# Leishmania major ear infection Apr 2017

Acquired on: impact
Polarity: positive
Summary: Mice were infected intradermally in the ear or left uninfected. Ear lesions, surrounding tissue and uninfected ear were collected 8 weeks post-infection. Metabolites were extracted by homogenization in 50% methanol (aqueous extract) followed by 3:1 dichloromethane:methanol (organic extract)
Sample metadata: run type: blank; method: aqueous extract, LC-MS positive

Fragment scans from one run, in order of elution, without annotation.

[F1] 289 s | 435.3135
mz <- c(91.064, 169.039, 197.018, 209.052, 210.054, 213.014, 227.027, 232.999, 321.173, 435.311)
abundance <- c(646, 125, 87, 999, 207, 126, 150, 97, 145, 123)

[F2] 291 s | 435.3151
mz <- c(91.064, 109.075, 169.039, 170.042, 209.053, 210.051, 211.067, 225.043, 321.176, 435.310)
abundance <- c(709, 82, 197, 79, 999, 304, 290, 80, 92, 109)

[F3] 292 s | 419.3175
mz <- c(91.064, 149.027, 195.002, 197.014, 209.048, 213.010, 227.026, 229.004, 231.016, 247.013)
abundance <- c(329, 999, 136, 577, 350, 464, 241, 435, 196, 461)

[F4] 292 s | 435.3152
mz <- c(91.064, 169.037, 197.014, 209.053, 210.049, 211.065, 213.008, 225.045, 321.175, 323.162)
abundance <- c(736, 129, 85, 999, 153, 278, 163, 92, 189, 108)

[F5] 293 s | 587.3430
mz <- c(197.017, 233.003, 247.015, 283.170, 395.292, 396.296, 397.291, 585.345, 585.430, 587.341)
abundance <- c(92, 81, 95, 76, 999, 298, 135, 135, 153, 165)

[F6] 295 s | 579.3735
mz <- c(81.078, 91.060, 117.075, 197.015, 213.009, 229.004, 231.017, 247.014, 282.283, 395.288)
abundance <- c(250, 999, 265, 621, 605, 643, 299, 818, 274, 286)

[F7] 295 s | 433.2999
mz <- c(197.014, 198.994, 213.010, 214.991, 217.005, 229.004, 231.020, 233.000, 247.015, 433.298)
abundance <- c(906, 407, 719, 412, 369, 611, 399, 695, 999, 281)

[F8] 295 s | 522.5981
mz <- c(199.012, 200.992, 214.010, 215.007, 216.987, 231.002, 233.016, 234.997, 249.013, 522.597)
abundance <- c(937, 496, 418, 939, 482, 939, 477, 735, 999, 917)

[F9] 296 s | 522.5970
mz <- c(199.012, 200.993, 215.007, 216.988, 219.001, 231.002, 233.013, 234.997, 249.012, 522.598)
abundance <- c(999, 476, 926, 510, 387, 958, 519, 661, 992, 920)

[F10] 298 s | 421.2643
mz <- c(91.064, 149.029, 195.002, 197.015, 213.009, 229.005, 231.022, 247.013, 248.016, 249.010)
abundance <- c(240, 423, 202, 939, 999, 799, 346, 884, 223, 187)

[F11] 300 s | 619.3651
mz <- c(81.076, 91.063, 95.093, 254.963, 255.003, 260.979, 274.990, 276.984, 311.303, 619.367)
abundance <- c(222, 367, 196, 178, 169, 272, 369, 166, 157, 999)

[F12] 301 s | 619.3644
mz <- c(91.062, 95.093, 247.012, 249.014, 255.002, 258.961, 274.988, 276.972, 617.483, 619.365)
abundance <- c(430, 270, 234, 334, 386, 308, 334, 207, 199, 999)

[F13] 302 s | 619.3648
mz <- c(81.078, 91.062, 117.074, 240.952, 254.966, 255.001, 258.974, 260.978, 616.525, 619.368)
abundance <- c(251, 168, 193, 193, 324, 185, 342, 228, 190, 999)

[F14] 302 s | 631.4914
mz <- c(91.061, 93.078, 225.047, 240.950, 254.965, 256.978, 274.992, 299.067, 629.475, 631.491)
abundance <- c(736, 380, 590, 460, 957, 429, 621, 418, 707, 999)

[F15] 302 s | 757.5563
mz <- c(184.076, 255.002, 273.013, 283.169, 395.293, 396.296, 397.292, 739.506, 755.549, 757.559)
abundance <- c(68, 73, 49, 69, 999, 276, 103, 47, 61, 141)

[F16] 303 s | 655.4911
mz <- c(81.077, 83.091, 95.091, 311.297, 317.208, 319.226, 395.294, 396.294, 653.474, 655.485)
abundance <- c(242, 163, 220, 157, 277, 154, 999, 164, 239, 881)

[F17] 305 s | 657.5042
mz <- c(95.090, 121.109, 197.015, 283.161, 319.226, 395.294, 396.299, 397.293, 655.494, 657.508)
abundance <- c(91, 95, 143, 95, 161, 999, 267, 92, 564, 438)

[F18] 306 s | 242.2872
mz <- c(85.107, 113.022, 129.052, 131.032, 133.025, 145.049, 147.043, 202.088, 223.169, 242.288)
abundance <- c(101, 286, 999, 105, 97, 261, 204, 86, 105, 991)

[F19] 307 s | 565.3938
mz <- c(197.015, 198.997, 213.010, 214.009, 215.008, 217.004, 229.004, 231.019, 233.001, 247.013)
abundance <- c(838, 225, 880, 232, 299, 252, 767, 370, 396, 999)

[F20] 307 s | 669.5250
mz <- c(197.015, 213.009, 247.013, 311.295, 339.229, 340.230, 507.417, 508.417, 509.415, 669.523)
abundance <- c(160, 222, 130, 175, 573, 196, 999, 323, 131, 530)

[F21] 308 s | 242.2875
mz <- c(113.023, 114.027, 119.035, 127.042, 129.052, 130.056, 133.028, 145.054, 225.140, 242.289)
abundance <- c(217, 154, 107, 126, 889, 138, 166, 138, 110, 999)

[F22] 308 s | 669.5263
mz <- c(213.010, 231.017, 247.016, 255.136, 339.229, 340.232, 507.417, 508.420, 651.513, 669.525)
abundance <- c(129, 109, 215, 116, 866, 191, 999, 324, 165, 420)

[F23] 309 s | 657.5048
mz <- c(91.062, 283.165, 319.230, 339.293, 395.294, 396.292, 397.292, 567.420, 655.492, 657.501)
abundance <- c(90, 83, 149, 99, 999, 249, 85, 109, 319, 492)

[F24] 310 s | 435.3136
mz <- c(91.065, 197.015, 209.051, 213.010, 217.004, 229.004, 231.019, 233.001, 247.017, 321.174)
abundance <- c(685, 588, 999, 875, 306, 829, 352, 366, 701, 256)

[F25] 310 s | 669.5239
mz <- c(197.015, 229.004, 233.000, 247.016, 255.138, 339.231, 340.233, 507.418, 508.420, 669.524)
abundance <- c(164, 133, 133, 182, 121, 686, 207, 999, 375, 345)

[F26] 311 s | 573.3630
mz <- c(171.017, 217.002, 229.003, 247.018, 249.010, 570.360, 571.362, 571.504, 571.592, 573.361)
abundance <- c(99, 117, 120, 175, 99, 184, 999, 113, 109, 839)

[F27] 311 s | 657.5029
mz <- c(81.076, 95.093, 171.017, 283.171, 316.946, 395.293, 396.295, 655.497, 655.559, 657.506)
abundance <- c(146, 96, 98, 86, 89, 999, 333, 193, 89, 467)

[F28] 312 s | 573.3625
mz <- c(108.064, 189.112, 247.016, 250.016, 570.351, 571.366, 571.456, 571.500, 571.584, 573.363)
abundance <- c(97, 105, 138, 95, 334, 981, 96, 215, 124, 999)

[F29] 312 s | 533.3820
mz <- c(197.015, 198.014, 213.009, 214.009, 229.005, 230.003, 231.012, 247.014, 248.016, 249.012)
abundance <- c(839, 215, 748, 196, 810, 201, 260, 999, 269, 179)

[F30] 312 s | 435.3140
mz <- c(91.064, 197.018, 209.051, 211.064, 213.010, 214.991, 229.005, 233.000, 247.017, 321.172)
abundance <- c(541, 431, 999, 261, 392, 252, 491, 366, 449, 231)
